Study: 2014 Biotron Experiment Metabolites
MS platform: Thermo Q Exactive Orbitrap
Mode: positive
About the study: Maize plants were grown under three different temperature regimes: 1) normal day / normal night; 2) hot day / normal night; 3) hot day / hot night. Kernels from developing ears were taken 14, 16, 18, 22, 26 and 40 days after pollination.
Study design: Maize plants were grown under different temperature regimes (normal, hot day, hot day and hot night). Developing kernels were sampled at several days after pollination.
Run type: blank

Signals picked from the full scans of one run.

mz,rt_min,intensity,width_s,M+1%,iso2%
167.034,1.28,1.8e5,6,-,-
432.281,1.28,1.8e5,4,-,-
99.081,1.28,1.6e5,6,-,-
137.108,1.28,1.6e5,3,-,-
370.198,1.28,1.5e5,4,-,-
202.144,1.28,1.5e5,5,-,-
161.107,1.28,1.5e5,5,-,-
365.216,1.28,1.4e5,4,-,-
162.038,1.28,1.4e5,4,-,-
165.139,1.28,1.3e5,4,-,-
223.154,1.28,1.3e5,4,-,-
155.060,1.28,1.3e5,4,-,-
139.123,1.28,1.3e5,4,-,-
111.081,1.28,1.2e5,3,-,-
218.154,1.28,1.2e5,3,-,-
142.123,1.28,1.1e5,3,-,-
203.996,1.28,1.1e5,7,-,-
244.155,1.28,1.1e5,3,-,-
199.133,1.28,1.1e5,12,-,-
167.118,1.28,9.4e4,3,-,-
254.137,1.28,8.5e4,4,-,-
173.118,1.28,2.1e5,9,-,-
99.012,1.28,2.1e5,5,-,-
230.047,1.28,2.0e5,3,-,-
528.268,1.28,1.6e5,4,-,-
188.144,1.28,1.6e5,7,-,-
227.128,1.28,1.6e5,5,-,-
176.119,1.28,1.5e5,4,-,-
134.097,1.28,1.4e5,3,-,-
201.074,1.28,1.3e5,4,-,-
149.108,1.28,1.3e5,4,-,-
155.118,1.28,1.2e5,9,-,-
211.170,1.28,1.2e5,5,-,-
284.058,1.28,9.4e4,4,-,-
260.081,1.29,2.1e5,4,-,-
245.136,1.29,1.9e5,8,-,-
112.076,1.29,1.5e5,12,-,-
276.053,1.29,1.4e5,5,-,-
152.071,1.29,1.3e5,8,-,-
96.045,1.29,1.3e5,21,-,-
260.185,1.29,1.3e5,3,-,-
211.133,1.29,2.1e5,8,-,-
225.110,1.29,2.0e5,6,-,-
227.061,1.29,1.8e5,10,-,-
280.152,1.29,1.3e5,3,-,-
113.097,1.29,1.1e5,3,-,-
238.142,1.30,1.9e5,7,-,-
147.549,1.30,1.9e5,5,-,-
263.057,1.30,1.6e5,4,-,-
204.995,1.30,1.5e5,10,-,-
224.126,1.30,1.5e5,6,-,-
143.550,1.30,1.1e5,3,-,-
266.136,1.30,9.2e4,1,-,-
267.121,1.30,8.8e4,4,-,-
174.128,1.30,1.5e5,6,-,-
153.011,1.30,1.5e5,10,-,-
303.006,1.30,1.4e5,6,-,-
182.191,1.31,1.8e5,6,-,-
216.007,1.31,1.7e5,7,-,-
114.559,1.31,1.6e5,9,-,-
130.035,1.31,1.5e5,4,-,-
283.152,1.31,1.5e5,4,-,-
189.015,1.31,1.5e5,5,-,-
270.042,1.31,1.3e5,4,-,-
223.058,1.31,1.1e5,6,-,-
237.110,1.31,1.7e5,6,-,-
279.005,1.31,1.5e5,5,-,-
282.042,1.31,1.3e5,5,-,-
146.049,1.31,1.1e5,2,-,-
103.032,1.32,1.9e5,18,-,-
109.996,1.32,1.8e5,4,-,-
252.157,1.32,1.8e5,5,-,-
165.051,1.32,1.8e5,7,-,-
97.992,1.32,1.4e5,27,-,-
125.071,1.32,1.3e5,19,-,-
370.962,1.32,1.1e5,3,-,-
71.061,1.32,1.0e5,8,-,-
140.071,1.32,8.8e4,5,-,-
195.465,1.32,2.1e5,9,-,-
277.970,1.32,1.9e5,6,-,-
340.974,1.32,1.8e5,5,-,-
140.049,1.32,1.5e5,4,-,-
251.185,1.32,1.1e5,4,-,-
169.046,1.32,1.1e5,1,-,-
228.019,1.32,1.1e5,4,-,-
123.546,1.32,9.3e4,8,-,-
315.920,1.33,1.7e5,6,-,-
205.056,1.33,1.6e5,8,-,-
109.077,1.33,1.5e5,11,-,-
273.167,1.33,1.5e5,5,-,-
250.142,1.33,1.1e5,4,-,-
114.947,1.33,1.1e5,6,-,-
291.004,1.33,1.0e5,8,-,-
141.953,1.33,9.4e4,4,-,-
279.120,1.33,9.2e4,2,-,-
281.058,1.33,8.5e4,4,-,-
139.988,1.33,1.9e5,24,-,-
110.045,1.33,1.7e5,8,-,-
117.066,1.33,1.6e5,12,-,-
113.036,1.33,1.3e5,3,-,-
203.175,1.33,1.3e5,7,-,-
158.986,1.33,1.3e5,19,-,-
209.078,1.33,1.1e5,6,-,-
182.509,1.33,1.0e5,3,-,-
115.087,1.33,8.9e4,10,-,-
208.005,1.34,2.2e5,14,-,-
130.522,1.34,1.7e5,7,-,-
296.971,1.34,1.7e5,13,-,-
133.033,1.34,1.6e5,7,-,-
235.961,1.34,1.5e5,24,-,-
183.011,1.34,1.5e5,2,-,-
122.072,1.34,1.5e5,11,-,-
81.046,1.34,1.3e5,9,-,-
236.957,1.34,1.3e5,29,-,-
156.508,1.34,1.2e5,5,-,-
267.157,1.34,1.1e5,4,-,-
80.050,1.34,1.0e5,2,-,-
295.152,1.34,9.1e4,4,-,-
236.032,1.34,1.8e5,5,-,-
120.056,1.34,1.8e5,24,-,-
154.557,1.34,1.5e5,6,-,-
153.979,1.34,1.5e5,12,-,-
240.027,1.34,1.5e5,6,-,-
95.044,1.34,1.5e5,13,-,-
192.100,1.34,1.3e5,4,-,-
394.902,1.34,1.3e5,9,-,-
344.932,1.34,8.9e4,5,-,-
140.082,1.35,1.2e5,7,-,-
128.107,1.36,1.7e5,12,-,-
106.046,1.36,1.5e5,12,-,-
202.994,1.36,1.3e5,6,-,-
96.056,1.36,1.3e5,11,-,-
126.066,1.36,1.1e5,9,-,-
177.014,1.36,9.4e4,8,-,-
96.961,1.36,9.4e4,14,-,-
369.892,1.36,8.8e4,3,-,-
232.961,1.36,2.2e5,35,-,-
340.935,1.36,2.1e5,7,-,-
153.998,1.36,1.7e5,12,-,-
226.050,1.36,1.6e5,19,-,-
262.140,1.36,1.6e5,15,-,-
217.191,1.36,1.6e5,7,-,-
72.045,1.36,1.5e5,7,-,-
241.999,1.36,1.2e5,27,-,-
89.072,1.36,1.2e5,2,-,-
155.987,1.36,1.1e5,6,-,-
261.959,1.36,1.1e5,12,-,-
197.077,1.36,7.6e4,3,-,-
169.002,1.36,5.8e4,4,-,-
265.941,1.37,1.7e5,4,-,-
126.033,1.37,1.6e5,10,-,-
212.032,1.37,1.4e5,14,-,-
314.936,1.37,1.4e5,7,-,-
240.032,1.37,9.5e4,5,-,-
75.056,1.37,2.2e5,5,-,-
85.077,1.37,2.1e5,10,-,-
180.022,1.37,1.8e5,10,-,-
213.045,1.37,1.4e5,14,-,-
85.040,1.37,1.3e5,12,-,-
192.062,1.37,1.3e5,15,-,-
100.051,1.37,1.3e5,8,-,-
168.999,1.37,1.2e5,14,-,-
341.934,1.37,1.1e5,5,-,-
103.076,1.37,7.8e4,3,-,-
118.047,1.38,2.1e5,5,-,-
91.505,1.38,1.9e5,12,-,-
205.009,1.38,1.5e5,16,-,-
148.034,1.38,1.3e5,33,-,-
181.015,1.38,1.0e5,13,-,-
289.009,1.38,8.7e4,4,-,-
431.862,1.38,7.6e4,6,-,-
133.033,1.38,2.0e5,2,-,-
82.023,1.38,1.8e5,17,-,-
194.974,1.38,1.7e5,17,-,-
175.501,1.38,1.5e5,11,-,-
111.537,1.38,1.5e5,9,-,-
188.512,1.38,1.4e5,12,-,-
115.016,1.38,1.4e5,3,-,-
137.498,1.38,1.2e5,8,-,-
149.988,1.38,9.1e4,6,-,-
174.460,1.38,8.3e4,3,-,-
195.512,1.38,6.7e4,2,-,-
95.061,1.39,1.7e5,12,-,-
194.175,1.39,1.4e5,13,-,-
170.499,1.39,1.3e5,7,-,-
115.522,1.39,1.2e5,11,-,-
138.066,1.39,1.1e5,9,-,-
108.056,1.39,1.4e5,9,-,-
339.904,1.39,1.4e5,14,-,-
83.081,1.39,1.3e5,5,-,-
151.005,1.39,1.2e5,9,-,-
102.045,1.39,1.0e5,13,-,-
119.061,1.39,8.5e4,2,-,-
193.504,1.39,8.3e4,3,-,-
161.002,1.40,2.1e5,13,-,-
183.050,1.40,1.8e5,7,-,-
244.936,1.40,1.2e5,11,-,-
205.090,1.40,8.6e4,6,-,-
417.847,1.40,7.4e4,18,-,-
209.037,1.40,7.4e4,5,-,-
